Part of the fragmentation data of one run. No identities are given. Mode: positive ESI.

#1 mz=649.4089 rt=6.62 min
646.3812   49; 647.3790   89; 649.4137   1000

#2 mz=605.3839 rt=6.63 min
200.9507   68; 227.1994   38; 262.9166   63; 334.9164   48; 602.3533   88; 603.3361   56; 605.3867   1000

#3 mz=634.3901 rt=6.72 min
89.0600   7; 95.0864   6; 133.0847   14; 144.0799   6; 307.2629   47; 308.2660   16; 577.3433   13; 631.3824   7; 634.3897   1000

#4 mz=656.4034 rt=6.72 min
89.0602   6; 133.0852   9; 177.1105   5; 307.2616   39; 308.2636   14; 309.2736   7; 343.2202   7; 590.3616   23; 590.8630   12; 599.3514   7; 653.8933   7; 654.3928   9; 656.4026   1000

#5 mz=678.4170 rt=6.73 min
89.0600   9; 133.0838   21; 158.9658   14; 177.1118   8; 307.2644   58; 308.2678   14; 343.2234   23; 590.8640   8; 591.3644   11; 612.3839   64; 612.8794   67; 613.3831   14; 622.3867   11; 678.4152   1000

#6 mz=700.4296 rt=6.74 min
307.2615   71; 343.2248   27; 371.1562   43; 612.3729   26; 634.3876   97; 634.9014   82; 644.0145   31; 700.4290   1000

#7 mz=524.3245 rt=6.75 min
89.0611   14; 109.1027   10; 121.1018   13; 133.0865   12; 193.9084   6; 245.2248   6; 307.2632   83; 308.2643   23; 309.2833   7; 467.2752   6; 503.9639   10; 521.3124   10; 521.8157   10; 522.3167   9; 524.3234   1000

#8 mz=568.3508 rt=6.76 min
89.0616   12; 95.0836   8; 158.9626   8; 307.2632   67; 308.2667   12; 502.3148   10; 511.7998   7; 565.3427   6; 566.3426   14; 568.3500   1000

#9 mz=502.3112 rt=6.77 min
132.9887   38; 133.0882   45; 149.1339   44; 307.2632   102; 371.1805   43; 381.1380   45; 485.3150   39; 499.3474   71; 500.2903   39; 502.3121   1000

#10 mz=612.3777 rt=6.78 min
133.0858   9; 144.0782   6; 200.9527   8; 216.9247   6; 307.2629   68; 308.2664   14; 546.8344   5; 609.8788   6; 610.3791   5; 612.3770   1000

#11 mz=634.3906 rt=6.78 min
89.0611   16; 95.0852   9; 133.0975   7; 158.9679   6; 226.9516   6; 245.2257   6; 307.2619   55; 308.2666   7; 568.3478   23; 568.8489   11; 630.4255   22; 631.4313   160; 631.9139   6; 632.4271   28; 634.3896   1000

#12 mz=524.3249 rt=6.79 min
95.0855   15; 133.0871   34; 137.1314   16; 307.2626   60; 308.2650   13; 409.2856   17; 522.3108   18; 524.3240   1000

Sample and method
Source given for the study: Marine Sediment
Mass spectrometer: impact
Method: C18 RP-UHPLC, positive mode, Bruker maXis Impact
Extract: 50% methanol
Material: marine reef sediment
Data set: SEED Sediment Samples Dec 2018
Tags: Marine Sediment, Reef, Soil
